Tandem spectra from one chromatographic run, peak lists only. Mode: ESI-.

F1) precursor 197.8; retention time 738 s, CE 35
87.0;65
135.1;135
153.0;999
153.8;661
161.0;96
169.0;361
178.9;238
182.9;104
198.0;126

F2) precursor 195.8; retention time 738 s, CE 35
59.0;593
109.1;325
150.0;437
151.9;498
159.0;651
167.4;487
168.1;294
177.1;999
177.9;182
179.2;346

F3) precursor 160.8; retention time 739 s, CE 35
92.9;901
101.1;305
116.7;799
120.1;383
133.8;999
142.0;303
142.7;548
160.9;502

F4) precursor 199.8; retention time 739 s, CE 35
100.9;124
138.0;134
155.0;539
155.9;94
156.8;107
164.9;245
168.0;202
170.6;94
181.1;999
182.2;268
183.8;287
184.9;228
199.9;182

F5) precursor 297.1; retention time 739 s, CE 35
112.9;76
117.1;43
161.0;148
237.1;999
260.9;74
279.1;513

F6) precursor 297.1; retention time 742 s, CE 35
99.0;52
117.0;59
161.1;93
219.1;52
237.1;999
279.1;426

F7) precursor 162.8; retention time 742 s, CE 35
82.0;62
95.1;46
97.9;58
99.6;56
118.0;68
119.0;999
121.1;133
134.7;59
144.1;101
162.9;127

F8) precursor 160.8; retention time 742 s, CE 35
93.1;999
100.5;900
116.2;704
117.0;605
121.1;508
143.0;986

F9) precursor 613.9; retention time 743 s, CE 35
523.9;350
548.4;327
559.5;327
567.5;259
571.6;303
595.6;999
598.8;509

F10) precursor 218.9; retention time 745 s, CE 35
152.9;96
172.9;40
175.2;42
181.0;92
182.9;999
201.0;433

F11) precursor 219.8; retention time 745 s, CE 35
153.2;153
174.1;66
175.9;152
182.9;125
183.9;308
201.2;571
201.9;999
203.9;68
204.9;637
219.9;52

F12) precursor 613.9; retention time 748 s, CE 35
569.4;380
571.8;808
575.0;344
595.7;419
597.0;999

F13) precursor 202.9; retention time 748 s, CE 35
158.9;196
184.8;999

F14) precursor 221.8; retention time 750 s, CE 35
167.0;46
177.1;100
178.0;208
186.0;101
193.2;72
203.9;999
221.9;62

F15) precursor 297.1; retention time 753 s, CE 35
183.0;88
219.0;142
237.0;999
253.1;50
279.0;276

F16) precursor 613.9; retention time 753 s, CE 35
430.2;198
484.3;356
524.0;410
536.1;999
568.0;233
577.8;414
596.2;251
600.0;769

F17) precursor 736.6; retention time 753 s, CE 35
441.1;183
588.1;506
664.4;316
675.7;367
689.8;312
690.7;491
713.1;151
718.6;999

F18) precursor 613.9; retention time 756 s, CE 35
507.7;111
523.9;200
533.0;571
542.7;111
567.8;297
570.2;160
577.7;286
595.8;999

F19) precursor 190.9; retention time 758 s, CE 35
146.9;999

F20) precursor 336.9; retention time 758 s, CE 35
190.9;648
246.9;47
265.2;98
290.1;90
290.8;69
292.8;999
297.9;107
299.0;169
300.3;49
300.9;270
302.1;44
303.2;223
319.0;157

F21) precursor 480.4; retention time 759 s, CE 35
203.1;99
418.9;98
434.0;999
435.0;180
436.1;178
444.7;107
458.1;83
463.2;164
471.6;537

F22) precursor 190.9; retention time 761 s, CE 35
146.9;999

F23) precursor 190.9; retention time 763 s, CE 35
146.8;999

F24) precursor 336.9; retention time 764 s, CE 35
146.9;131
190.9;967
262.9;85
290.9;44
292.8;999
300.9;57
319.0;84

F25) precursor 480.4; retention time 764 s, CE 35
319.9;270
333.7;425
334.8;351
336.9;154
389.4;97
413.8;260
417.8;230
433.9;586
434.9;290
436.5;999
443.0;215
444.2;90
454.7;117
461.8;198
465.8;90

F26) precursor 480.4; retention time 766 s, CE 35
281.0;90
334.9;156
390.6;647
400.9;359
417.6;100
419.0;214
434.0;216
435.9;138
439.3;223
443.8;628
444.9;176
456.7;129
458.5;678
462.0;999
463.1;495
471.0;219
471.8;119

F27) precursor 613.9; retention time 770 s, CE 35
332.0;999
567.8;923
583.8;431
585.5;295
595.8;294
605.4;499

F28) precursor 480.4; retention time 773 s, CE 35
195.7;181
385.0;271
411.8;568
433.0;720
434.4;519
436.1;698
439.1;145
443.6;528
451.0;574
462.2;999
463.0;150

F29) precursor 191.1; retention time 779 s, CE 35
117.0;999
146.9;463
173.1;109

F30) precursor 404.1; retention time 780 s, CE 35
290.9;287
302.2;199
312.2;220
335.8;999
340.0;154
358.1;552
373.3;302
373.9;361
386.2;287

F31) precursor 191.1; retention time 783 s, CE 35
100.9;67
117.0;999
147.0;552
173.0;121

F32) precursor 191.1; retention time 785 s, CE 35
101.0;47
116.9;999
146.9;807
173.1;180

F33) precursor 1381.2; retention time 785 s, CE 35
1326.6;999

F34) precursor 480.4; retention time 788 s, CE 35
373.1;244
389.8;743
390.8;621
404.6;174
406.7;154
418.0;270
433.1;259
434.6;572
436.4;290
437.3;602
444.1;451
450.1;631
450.8;201
461.9;739
480.8;999

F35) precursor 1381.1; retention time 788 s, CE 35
1374.4;999

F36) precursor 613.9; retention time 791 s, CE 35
498.9;309
514.9;329
531.9;560
546.3;490
571.9;208
583.5;429
584.8;999
595.9;386

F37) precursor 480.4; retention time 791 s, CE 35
145.0;191
391.0;142
406.7;186
434.1;999
434.8;70
435.9;869
444.1;159
456.7;84
461.9;187

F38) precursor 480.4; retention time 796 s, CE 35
315.8;249
388.3;119
390.2;137
403.8;184
415.9;303
417.8;264
422.0;193
434.2;235
434.8;999
440.0;416
444.2;115
449.5;160
457.6;249
462.1;357
465.9;939

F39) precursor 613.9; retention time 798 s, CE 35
432.2;999
479.9;198
549.7;235
567.9;377
572.9;267
590.1;593
595.4;982
597.8;912
603.2;548

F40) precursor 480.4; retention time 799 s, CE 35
384.0;330
408.8;304
418.9;254
433.9;999
434.8;356
435.5;212
436.3;374
449.7;230
456.9;304
461.7;726
463.2;598
465.6;976
480.4;747

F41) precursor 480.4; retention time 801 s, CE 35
257.1;750
331.3;442
384.5;146
394.1;201
427.9;484
437.0;388
437.9;128
449.5;167
453.9;325
456.9;334
462.0;999
464.0;349
464.8;336
471.8;481

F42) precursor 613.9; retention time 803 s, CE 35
288.1;271
504.1;195
524.6;227
567.3;323
569.8;199
586.0;227
595.9;999
613.6;703

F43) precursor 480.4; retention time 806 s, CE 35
391.0;109
391.8;260
395.3;140
405.7;160
412.0;195
431.8;141
433.9;625
434.6;451
435.7;109
436.9;88
443.9;216
450.0;152
452.7;109
458.0;310
462.0;999
471.0;98
471.8;320

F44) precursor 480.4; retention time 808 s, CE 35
313.0;277
334.9;173
412.9;189
418.1;140
421.0;367
432.9;229
434.1;999
436.0;122
457.0;79
460.0;422
461.8;191
463.0;146
466.0;131
471.2;114
472.0;654

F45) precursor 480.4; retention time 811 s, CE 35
407.1;219
413.0;273
434.2;460
438.0;909
443.9;536
445.9;779
457.0;800
462.1;999

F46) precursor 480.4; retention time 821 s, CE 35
267.2;529
380.9;247
387.8;496
391.1;192
404.2;277
435.6;427
442.1;276
455.7;701
456.8;548
462.0;999

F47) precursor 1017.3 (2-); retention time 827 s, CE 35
915.5;999

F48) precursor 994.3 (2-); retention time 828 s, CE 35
675.9;289
933.5;994
949.9;735
957.4;586
963.4;999

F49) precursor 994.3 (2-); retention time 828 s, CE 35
940.2;465
1442.9;999

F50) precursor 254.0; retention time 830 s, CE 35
207.2;690
208.1;879
209.1;196
210.2;62
236.0;999

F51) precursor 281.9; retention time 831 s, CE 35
236.0;999
263.9;95

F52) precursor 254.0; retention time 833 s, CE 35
134.9;54
152.0;61
188.1;86
206.9;417
208.0;999
209.1;86
210.0;64
235.9;610
239.1;52

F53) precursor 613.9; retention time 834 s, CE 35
298.7;138
522.7;120
567.8;999
569.5;346
582.1;590
590.8;380
595.7;724
598.8;170

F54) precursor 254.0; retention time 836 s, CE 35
199.0;41
205.7;56
207.0;595
208.0;987
209.2;49
210.2;104
222.0;68
226.0;67
236.0;999
239.2;101

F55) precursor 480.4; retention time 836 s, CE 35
388.2;612
391.1;90
404.0;227
405.8;498
407.0;219
416.5;889
417.9;282
418.8;420
434.4;654
435.0;449
436.8;599
444.4;492
451.7;91
461.4;359
462.6;999
465.8;156
470.9;993

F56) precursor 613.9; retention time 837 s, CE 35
507.8;108
539.8;176
567.9;165
569.0;256
570.0;275
596.2;344
599.5;425
605.0;999

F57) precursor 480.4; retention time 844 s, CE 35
168.7;125
288.9;97
387.8;999
390.9;232
392.9;515
395.8;146
405.7;571
408.8;318
434.1;106
434.9;748
441.1;97
449.5;489
457.1;273
461.6;305
462.5;395

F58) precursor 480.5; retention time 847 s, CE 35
219.3;486
396.1;205
407.1;777
433.9;776
434.8;443
435.4;143
437.0;570
437.7;191
449.8;329
459.3;999
461.8;158
463.0;206
464.0;679
464.9;645
471.4;238

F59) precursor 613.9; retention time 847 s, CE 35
370.4;154
523.6;262
542.1;133
575.9;272
576.9;882
582.1;198
591.2;421
595.6;999
599.2;263
613.9;226

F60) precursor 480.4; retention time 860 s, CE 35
221.9;208
334.0;541
391.1;351
407.2;282
413.1;258
418.9;578
433.8;846
436.7;999
448.2;420
457.4;747
458.8;175
461.7;239
462.8;368

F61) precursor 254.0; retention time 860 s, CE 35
181.1;52
207.0;366
208.0;705
208.9;87
210.0;68
218.1;49
225.8;114
236.0;999
239.0;52

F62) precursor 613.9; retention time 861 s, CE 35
559.8;400
567.9;188
570.6;999
584.8;388
588.3;216
590.9;986
604.2;717
605.4;188

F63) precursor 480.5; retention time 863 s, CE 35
389.9;221
404.9;186
424.9;220
433.9;445
462.1;999
471.2;84

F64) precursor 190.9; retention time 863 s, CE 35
146.9;999

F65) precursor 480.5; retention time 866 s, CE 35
334.8;354
337.9;331
391.0;243
405.8;508
414.3;487
433.0;288
434.8;626
436.0;880
444.5;559
457.9;639
461.8;999
480.7;965

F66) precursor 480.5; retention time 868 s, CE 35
384.3;478
391.1;175
400.1;616
433.7;999
434.6;242
436.2;206
436.9;868
448.4;571
451.0;168
462.1;278
465.6;618

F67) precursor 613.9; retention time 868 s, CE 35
505.0;130
555.0;630
560.2;719
567.7;621
571.0;492
584.6;594
596.7;999
605.3;829

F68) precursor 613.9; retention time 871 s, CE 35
502.7;240
521.9;150
567.1;269
567.7;801
570.9;162
584.2;131
591.4;999
595.9;323

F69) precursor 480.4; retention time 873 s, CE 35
368.6;298
389.5;387
391.0;605
396.1;53
412.8;203
433.8;999
435.6;123
437.0;322
449.8;185
451.6;410
462.0;474
471.3;468
472.4;517

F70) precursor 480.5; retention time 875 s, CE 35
390.9;222
405.7;149
413.2;173
433.3;234
434.4;334
436.0;123
448.5;90
457.2;403
461.9;999
470.9;231

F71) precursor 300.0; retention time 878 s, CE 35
186.1;50
207.0;108
231.9;97
254.1;999
256.0;54
261.9;93
281.4;286
282.0;623
283.0;107
284.9;66

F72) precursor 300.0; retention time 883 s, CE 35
130.0;130
202.2;82
206.9;73
207.8;58
210.2;73
231.8;156
237.2;282
238.3;71
243.1;76
253.1;151
254.1;999
255.1;93
256.1;329
281.9;401
284.8;240

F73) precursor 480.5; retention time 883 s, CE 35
335.1;167
406.7;322
448.4;558
457.8;999
461.9;470
462.9;755

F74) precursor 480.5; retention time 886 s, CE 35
407.0;321
412.8;76
416.8;145
419.5;69
429.2;133
432.8;238
434.0;292
436.1;95
451.2;467
457.1;367
462.0;200
463.1;336
471.3;999

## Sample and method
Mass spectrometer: LTQ-FT (Thermo Fisher Scientific)
Sample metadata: blank or medium control
Data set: LC-MS analysis of parsley
Accession: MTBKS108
